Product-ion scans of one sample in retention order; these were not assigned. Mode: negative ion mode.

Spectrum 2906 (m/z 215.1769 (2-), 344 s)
- mz=122.894; h=0.05
- mz=125.872; h=1.00
- mz=126.880; h=0.06
- mz=128.995; h=0.03
- mz=157.863; h=0.27
- mz=166.993; h=0.07
- mz=170.870; h=0.04
- mz=182.858; h=0.08
- mz=194.987; h=0.11
- mz=219.113; h=0.06

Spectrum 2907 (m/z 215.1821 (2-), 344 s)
- mz=122.893; h=0.04
- mz=125.872; h=1.00
- mz=126.880; h=0.08
- mz=128.995; h=0.04
- mz=157.862; h=0.30
- mz=166.992; h=0.07
- mz=182.859; h=0.10
- mz=186.897; h=0.04
- mz=194.987; h=0.12
- mz=197.118; h=0.04

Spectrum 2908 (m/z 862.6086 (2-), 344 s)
- mz=60.920; h=0.29
- mz=60.923; h=0.77
- mz=92.101; h=0.30
- mz=213.015; h=0.66
- mz=301.707; h=1.00
- mz=660.963; h=0.34
- mz=701.673; h=0.57

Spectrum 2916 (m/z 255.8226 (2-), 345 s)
- mz=215.546; h=0.03
- mz=219.846; h=1.00
- mz=255.823; h=0.02

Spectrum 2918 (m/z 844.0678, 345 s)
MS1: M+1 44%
- mz=60.924; h=1.00
- mz=96.944; h=0.30
- mz=107.902; h=0.34
- mz=134.941; h=0.39
- mz=335.811; h=0.36
- mz=348.137; h=0.32
- mz=508.369; h=0.41
- mz=701.877; h=0.76

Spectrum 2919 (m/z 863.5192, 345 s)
- mz=174.168; h=0.32
- mz=213.014; h=1.00
- mz=215.919; h=0.42
- mz=228.228; h=0.32
- mz=592.480; h=0.42

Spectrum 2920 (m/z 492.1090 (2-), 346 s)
- mz=60.797; h=0.11
- mz=160.842; h=1.00
- mz=184.877; h=0.07
- mz=202.842; h=0.07
- mz=202.889; h=0.07
- mz=215.563; h=0.61
- mz=220.853; h=0.60
- mz=301.709; h=0.09
- mz=456.132; h=0.45
- mz=492.114; h=0.33

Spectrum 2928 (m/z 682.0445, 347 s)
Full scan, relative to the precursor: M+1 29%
- mz=143.011; h=0.22
- mz=160.841; h=0.05
- mz=213.014; h=0.47
- mz=216.063; h=0.50
- mz=229.009; h=0.08
- mz=239.012; h=0.06
- mz=453.034; h=1.00
- mz=516.057; h=0.04
- mz=650.051; h=0.12
- mz=682.043; h=0.50

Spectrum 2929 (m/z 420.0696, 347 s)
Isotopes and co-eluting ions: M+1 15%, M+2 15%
- mz=162.838; h=0.07
- mz=164.836; h=1.00
- mz=420.070; h=0.32

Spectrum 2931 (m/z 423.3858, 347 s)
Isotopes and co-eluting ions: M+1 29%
- mz=56.021; h=0.01
- mz=60.928; h=0.04
- mz=128.877; h=0.02
- mz=166.833; h=0.04
- mz=301.707; h=0.02
- mz=313.367; h=0.01
- mz=314.993; h=0.01
- mz=382.998; h=0.02
- mz=402.994; h=0.04
- mz=423.386; h=1.00

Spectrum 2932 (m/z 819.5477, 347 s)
- mz=60.925; h=0.38
- mz=154.179; h=0.11
- mz=305.248; h=1.00
- mz=702.255; h=0.33
- mz=819.544; h=0.49

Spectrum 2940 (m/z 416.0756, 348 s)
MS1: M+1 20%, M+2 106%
- mz=160.842; h=1.00
- mz=381.106; h=0.04
- mz=416.076; h=0.38

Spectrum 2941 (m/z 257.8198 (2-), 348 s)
- mz=219.845; h=0.47
- mz=221.842; h=1.00
- mz=257.819; h=0.02

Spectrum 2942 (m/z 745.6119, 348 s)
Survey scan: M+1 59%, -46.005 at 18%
- mz=60.792; h=0.15
- mz=60.795; h=0.13
- mz=89.797; h=0.08
- mz=129.836; h=0.09
- mz=215.597; h=1.00
- mz=276.417; h=0.08
- mz=301.660; h=0.16
- mz=315.257; h=0.08

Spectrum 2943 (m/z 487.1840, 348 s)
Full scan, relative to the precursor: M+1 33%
- mz=60.926; h=0.08
- mz=73.040; h=0.63
- mz=85.040; h=0.09
- mz=125.872; h=0.09
- mz=160.842; h=0.09
- mz=173.058; h=0.12
- mz=240.053; h=0.06
- mz=259.107; h=1.00
- mz=301.703; h=0.17
- mz=487.183; h=0.70

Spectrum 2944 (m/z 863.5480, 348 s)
- mz=60.924; h=1.00
- mz=128.855; h=0.29
- mz=140.944; h=0.34
- mz=213.014; h=0.46
- mz=216.092; h=0.32
- mz=275.772; h=0.33
- mz=385.765; h=0.30
- mz=424.883; h=0.35

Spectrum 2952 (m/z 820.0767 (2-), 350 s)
- mz=60.929; h=0.14
- mz=215.032; h=0.25
- mz=215.058; h=1.00
- mz=295.195; h=0.08
- mz=305.249; h=0.77
- mz=306.254; h=0.10
- mz=388.973; h=0.08
- mz=435.278; h=0.08
- mz=676.373; h=0.08
- mz=820.073; h=0.58

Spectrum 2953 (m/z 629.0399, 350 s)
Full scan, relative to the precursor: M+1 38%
- mz=165.937; h=0.02
- mz=216.002; h=0.11
- mz=216.029; h=0.05
- mz=327.210; h=0.02
- mz=385.021; h=0.02
- mz=481.012; h=0.02
- mz=609.031; h=0.03
- mz=629.039; h=1.00

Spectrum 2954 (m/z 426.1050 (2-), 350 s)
- mz=60.781; h=0.03
- mz=125.872; h=1.00
- mz=126.880; h=0.14
- mz=157.863; h=0.32
- mz=215.673; h=0.13
- mz=215.699; h=0.05
- mz=301.700; h=0.03
- mz=378.126; h=0.07
- mz=381.107; h=0.66
- mz=426.105; h=0.06

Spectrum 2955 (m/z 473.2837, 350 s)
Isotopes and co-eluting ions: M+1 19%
- mz=88.934; h=0.02
- mz=162.839; h=0.02
- mz=205.159; h=0.03
- mz=216.216; h=0.12
- mz=216.242; h=0.04
- mz=244.302; h=0.02
- mz=432.987; h=0.02
- mz=473.284; h=1.00

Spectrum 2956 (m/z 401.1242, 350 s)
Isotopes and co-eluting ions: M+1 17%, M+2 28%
- mz=144.871; h=0.04
- mz=161.893; h=0.08
- mz=162.893; h=1.00
- mz=216.216; h=0.17
- mz=255.234; h=0.07
- mz=313.185; h=0.05
- mz=340.984; h=0.04
- mz=361.000; h=0.04
- mz=381.020; h=0.03
- mz=401.124; h=0.85

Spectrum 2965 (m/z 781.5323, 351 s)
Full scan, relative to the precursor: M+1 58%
- mz=60.928; h=0.11
- mz=267.233; h=1.00
- mz=701.818; h=0.10
- mz=719.774; h=0.06
- mz=781.531; h=0.41

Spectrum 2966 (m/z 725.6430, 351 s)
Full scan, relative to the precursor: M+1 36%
- mz=60.755; h=0.23
- mz=215.883; h=1.00
- mz=299.782; h=0.13
- mz=378.977; h=0.10

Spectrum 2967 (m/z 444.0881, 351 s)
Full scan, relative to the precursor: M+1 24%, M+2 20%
- mz=160.842; h=0.08
- mz=162.839; h=1.00
- mz=216.000; h=0.09
- mz=385.100; h=0.05
- mz=444.089; h=0.34

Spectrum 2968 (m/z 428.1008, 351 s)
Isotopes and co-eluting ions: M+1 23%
- mz=125.872; h=0.05
- mz=127.869; h=1.00
- mz=128.877; h=0.15
- mz=159.860; h=0.29
- mz=160.842; h=0.04
- mz=215.986; h=0.17
- mz=378.128; h=0.02
- mz=380.124; h=0.03
- mz=383.104; h=0.63
- mz=428.104; h=0.05

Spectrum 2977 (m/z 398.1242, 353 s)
- mz=82.891; h=0.02
- mz=96.959; h=0.10
- mz=99.924; h=0.02
- mz=141.868; h=0.09
- mz=158.893; h=0.12
- mz=159.893; h=1.00
- mz=215.884; h=0.20
- mz=398.125; h=0.85

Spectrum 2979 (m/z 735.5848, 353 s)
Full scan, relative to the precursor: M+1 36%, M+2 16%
- mz=53.089; h=0.33
- mz=60.588; h=0.43
- mz=69.162; h=0.27
- mz=90.286; h=0.29
- mz=143.570; h=0.29
- mz=153.564; h=0.29
- mz=218.668; h=1.00
- mz=218.694; h=0.52
- mz=227.108; h=0.54
- mz=527.848; h=0.32

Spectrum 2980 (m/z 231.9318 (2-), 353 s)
- mz=99.925; h=0.45
- mz=115.920; h=0.33
- mz=116.928; h=0.26
- mz=127.869; h=1.00
- mz=142.943; h=0.19
- mz=143.952; h=0.22
- mz=159.859; h=0.28
- mz=175.941; h=0.55
- mz=186.935; h=0.24
- mz=187.942; h=0.27

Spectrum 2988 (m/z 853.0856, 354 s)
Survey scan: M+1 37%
- mz=83.867; h=0.12
- mz=178.912; h=0.12
- mz=213.014; h=0.28
- mz=218.973; h=0.48
- mz=244.849; h=0.13
- mz=453.184; h=0.14
- mz=473.484; h=0.16
- mz=522.831; h=0.14
- mz=853.085; h=1.00

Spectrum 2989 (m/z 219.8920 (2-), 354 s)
- mz=125.872; h=0.03
- mz=129.867; h=0.04
- mz=160.842; h=1.00
- mz=184.876; h=0.02
- mz=201.835; h=0.05
- mz=202.887; h=0.03
- mz=215.901; h=0.03
- mz=219.892; h=0.09

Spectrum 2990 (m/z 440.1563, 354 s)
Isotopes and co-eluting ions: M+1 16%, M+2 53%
- mz=125.873; h=0.28
- mz=126.880; h=0.24
- mz=157.863; h=0.08
- mz=158.846; h=1.00
- mz=160.842; h=0.07
- mz=162.839; h=0.05
- mz=184.877; h=0.08
- mz=202.887; h=0.16
- mz=381.106; h=0.97
- mz=440.157; h=0.44

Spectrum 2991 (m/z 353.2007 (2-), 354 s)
- mz=60.703; h=0.02
- mz=79.956; h=0.03
- mz=96.959; h=0.35
- mz=97.930; h=0.03
- mz=114.933; h=0.05
- mz=216.397; h=0.03
- mz=216.424; h=0.05
- mz=312.991; h=0.02
- mz=332.996; h=0.02
- mz=353.202; h=1.00

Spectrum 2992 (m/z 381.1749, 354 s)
- mz=96.959; h=0.39
- mz=99.925; h=0.60
- mz=100.933; h=0.20
- mz=115.920; h=0.18
- mz=116.928; h=1.00
- mz=125.872; h=0.28
- mz=126.880; h=0.85
- mz=340.990; h=0.14
- mz=360.999; h=0.11
- mz=381.177; h=0.61

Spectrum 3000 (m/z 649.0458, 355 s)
- mz=213.015; h=0.04
- mz=215.169; h=0.11
- mz=215.195; h=0.09
- mz=301.705; h=0.03
- mz=347.012; h=0.02
- mz=434.960; h=0.03
- mz=435.023; h=0.20
- mz=580.045; h=0.02
- mz=629.040; h=0.04
- mz=649.046; h=1.00

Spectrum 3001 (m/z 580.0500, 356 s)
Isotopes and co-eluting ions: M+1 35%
- mz=215.819; h=0.09
- mz=221.843; h=0.01
- mz=324.279; h=0.01
- mz=367.036; h=0.10
- mz=471.024; h=0.01
- mz=491.044; h=0.02
- mz=534.657; h=0.01
- mz=559.037; h=0.02
- mz=560.041; h=0.02
- mz=580.050; h=1.00

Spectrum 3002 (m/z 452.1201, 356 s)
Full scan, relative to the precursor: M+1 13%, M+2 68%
- mz=125.872; h=1.00
- mz=126.880; h=0.18
- mz=157.863; h=0.30
- mz=372.152; h=0.05
- mz=407.060; h=0.03
- mz=407.122; h=0.57
- mz=432.017; h=0.03
- mz=452.116; h=0.03

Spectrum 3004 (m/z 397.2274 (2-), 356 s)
- mz=60.714; h=0.03
- mz=96.959; h=0.38
- mz=122.974; h=0.03
- mz=158.893; h=0.46
- mz=159.893; h=0.19
- mz=209.084; h=0.03
- mz=216.250; h=0.14
- mz=335.331; h=0.03
- mz=376.985; h=0.03
- mz=397.227; h=1.00

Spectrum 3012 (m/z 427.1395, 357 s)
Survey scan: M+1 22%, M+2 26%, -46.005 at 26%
- mz=80.964; h=0.08
- mz=125.873; h=0.24
- mz=156.894; h=0.12
- mz=157.862; h=0.07
- mz=161.894; h=0.07
- mz=162.893; h=1.00
- mz=382.111; h=0.15
- mz=395.125; h=0.13
- mz=406.957; h=0.07
- mz=427.140; h=0.73

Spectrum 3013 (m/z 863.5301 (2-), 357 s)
- mz=171.234; h=0.20
- mz=213.013; h=0.20
- mz=214.714; h=0.22
- mz=218.928; h=1.00
- mz=435.020; h=0.49
- mz=559.717; h=0.19
- mz=580.051; h=0.19
- mz=612.235; h=0.19
- mz=649.053; h=0.22
- mz=1693.061; h=0.23

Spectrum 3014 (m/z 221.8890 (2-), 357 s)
- mz=127.870; h=0.02
- mz=162.839; h=1.00
- mz=203.832; h=0.02
- mz=221.886; h=0.09

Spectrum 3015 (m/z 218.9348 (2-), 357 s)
- mz=125.873; h=0.03
- mz=127.869; h=0.02
- mz=129.867; h=0.04
- mz=160.842; h=1.00
- mz=174.989; h=0.04
- mz=178.992; h=0.03
- mz=198.983; h=0.03
- mz=199.000; h=0.04
- mz=201.835; h=0.03
- mz=216.107; h=0.06

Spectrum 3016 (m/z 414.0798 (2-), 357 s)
- mz=60.729; h=0.03
- mz=158.846; h=1.00
- mz=159.893; h=0.03
- mz=216.095; h=0.11
- mz=379.109; h=0.03
- mz=414.079; h=0.32

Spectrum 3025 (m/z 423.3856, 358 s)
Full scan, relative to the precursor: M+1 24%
- mz=123.876; h=0.02
- mz=128.878; h=0.02
- mz=141.867; h=0.03
- mz=158.893; h=0.18
- mz=159.893; h=0.13
- mz=166.833; h=0.05
- mz=216.058; h=0.08
- mz=382.997; h=0.01
- mz=402.984; h=0.01
- mz=423.386; h=1.00

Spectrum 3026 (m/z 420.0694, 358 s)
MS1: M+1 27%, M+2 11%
- mz=162.839; h=0.06
- mz=164.836; h=1.00
- mz=383.103; h=0.02
- mz=420.070; h=0.33

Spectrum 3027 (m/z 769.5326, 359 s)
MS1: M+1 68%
- mz=96.959; h=0.04
- mz=155.030; h=0.03
- mz=219.007; h=0.15
- mz=243.932; h=0.03
- mz=255.233; h=1.00
- mz=255.264; h=0.07
- mz=513.289; h=0.08
- mz=655.393; h=0.03
- mz=769.530; h=0.51

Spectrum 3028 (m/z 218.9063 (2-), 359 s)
- mz=125.872; h=0.03
- mz=127.870; h=0.03
- mz=128.869; h=0.03
- mz=129.867; h=0.05
- mz=160.842; h=1.00
- mz=174.989; h=0.06
- mz=178.993; h=0.03
- mz=198.982; h=0.03
- mz=198.999; h=0.04
- mz=201.835; h=0.03

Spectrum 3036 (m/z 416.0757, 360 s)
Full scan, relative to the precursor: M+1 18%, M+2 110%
- mz=160.842; h=1.00
- mz=381.106; h=0.04
- mz=416.076; h=0.35

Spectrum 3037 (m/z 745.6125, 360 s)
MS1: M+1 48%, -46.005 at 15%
- mz=54.411; h=0.08
- mz=60.774; h=0.20
- mz=70.393; h=0.09
- mz=105.651; h=0.09
- mz=111.944; h=0.10
- mz=182.745; h=0.08
- mz=215.700; h=0.10
- mz=215.721; h=1.00
- mz=301.659; h=0.13
- mz=731.020; h=0.10

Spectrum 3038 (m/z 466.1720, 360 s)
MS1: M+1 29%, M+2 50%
- mz=96.959; h=0.10
- mz=125.872; h=0.27
- mz=126.880; h=0.30
- mz=157.862; h=0.07
- mz=184.922; h=0.03
- mz=202.887; h=0.10
- mz=215.890; h=0.04
- mz=215.915; h=0.12
- mz=407.122; h=1.00
- mz=466.173; h=0.37

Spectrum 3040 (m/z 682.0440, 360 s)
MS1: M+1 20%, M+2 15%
- mz=60.922; h=0.05
- mz=60.925; h=0.08
- mz=143.011; h=0.17
- mz=213.014; h=0.34
- mz=239.012; h=0.06
- mz=453.034; h=1.00
- mz=468.410; h=0.04
- mz=650.058; h=0.05
- mz=661.070; h=0.06
- mz=682.042; h=0.53

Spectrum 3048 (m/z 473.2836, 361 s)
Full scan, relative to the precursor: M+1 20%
- mz=205.160; h=0.04
- mz=216.225; h=0.10
- mz=317.948; h=0.01
- mz=433.012; h=0.01
- mz=473.284; h=1.00

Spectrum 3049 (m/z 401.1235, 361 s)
- mz=99.925; h=0.12
- mz=118.899; h=0.14
- mz=119.898; h=0.06
- mz=161.894; h=0.05
- mz=162.893; h=1.00
- mz=219.110; h=0.10
- mz=340.983; h=0.06
- mz=360.993; h=0.07
- mz=365.170; h=0.10
- mz=401.121; h=0.80

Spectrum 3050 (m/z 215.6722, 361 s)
- mz=157.863; h=1.00
- mz=166.993; h=0.14
- mz=170.871; h=0.25
- mz=171.101; h=0.07
- mz=177.902; h=0.05
- mz=182.860; h=0.12
- mz=194.988; h=0.30
- mz=195.006; h=0.07
- mz=197.118; h=0.07

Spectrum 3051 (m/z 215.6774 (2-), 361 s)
- mz=122.893; h=0.02
- mz=125.872; h=1.00
- mz=126.880; h=0.07
- mz=157.863; h=0.29
- mz=170.871; h=0.05
- mz=194.987; h=0.02

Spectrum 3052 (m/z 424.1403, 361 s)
- mz=116.928; h=0.02
- mz=123.877; h=0.03
- mz=141.868; h=0.17
- mz=142.891; h=0.05
- mz=158.893; h=0.12
- mz=159.893; h=1.00
- mz=160.891; h=0.02
- mz=216.016; h=0.20
- mz=380.150; h=0.02
- mz=424.140; h=0.85

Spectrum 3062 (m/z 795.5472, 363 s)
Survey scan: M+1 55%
- mz=60.023; h=0.04
- mz=60.927; h=0.10
- mz=96.959; h=0.06
- mz=254.905; h=0.04
- mz=281.249; h=1.00
- mz=513.290; h=0.09
- mz=701.422; h=0.07
- mz=795.547; h=0.47

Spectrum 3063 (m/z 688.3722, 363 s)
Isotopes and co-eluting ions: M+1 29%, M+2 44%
- mz=69.991; h=0.04
- mz=118.906; h=0.04
- mz=125.872; h=0.05
- mz=126.881; h=0.28
- mz=236.140; h=0.05
- mz=407.121; h=1.00
- mz=567.610; h=0.05
- mz=665.163; h=0.05
- mz=688.371; h=0.60

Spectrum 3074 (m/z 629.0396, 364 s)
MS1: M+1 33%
- mz=60.928; h=0.04
- mz=122.833; h=0.01
- mz=162.838; h=0.03
- mz=246.167; h=0.01
- mz=280.331; h=0.02
- mz=356.914; h=0.02
- mz=512.400; h=0.02
- mz=609.032; h=0.02
- mz=629.039; h=1.00

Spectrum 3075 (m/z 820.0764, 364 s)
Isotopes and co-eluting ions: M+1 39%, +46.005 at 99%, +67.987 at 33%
- mz=57.014; h=0.09
- mz=86.994; h=0.11
- mz=190.999; h=0.09
- mz=212.114; h=0.10
- mz=216.232; h=1.00
- mz=301.707; h=0.19
- mz=322.893; h=0.09
- mz=582.017; h=0.11
- mz=820.075; h=0.71

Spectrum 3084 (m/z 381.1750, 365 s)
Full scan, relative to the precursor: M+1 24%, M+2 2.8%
- mz=84.938; h=0.12
- mz=96.959; h=0.09
- mz=99.925; h=0.51
- mz=100.933; h=0.23
- mz=115.920; h=0.19
- mz=116.928; h=1.00
- mz=337.185; h=0.06
- mz=351.165; h=0.03
- mz=369.175; h=0.05
- mz=381.176; h=0.94

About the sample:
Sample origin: Danio rerio
MS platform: Thermo Q Exactive HF-X Orbitrap
Study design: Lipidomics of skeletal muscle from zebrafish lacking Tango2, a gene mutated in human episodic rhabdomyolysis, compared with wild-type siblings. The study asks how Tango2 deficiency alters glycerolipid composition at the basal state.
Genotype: wild type
Material: muscle
Time: 4 weeks
Method: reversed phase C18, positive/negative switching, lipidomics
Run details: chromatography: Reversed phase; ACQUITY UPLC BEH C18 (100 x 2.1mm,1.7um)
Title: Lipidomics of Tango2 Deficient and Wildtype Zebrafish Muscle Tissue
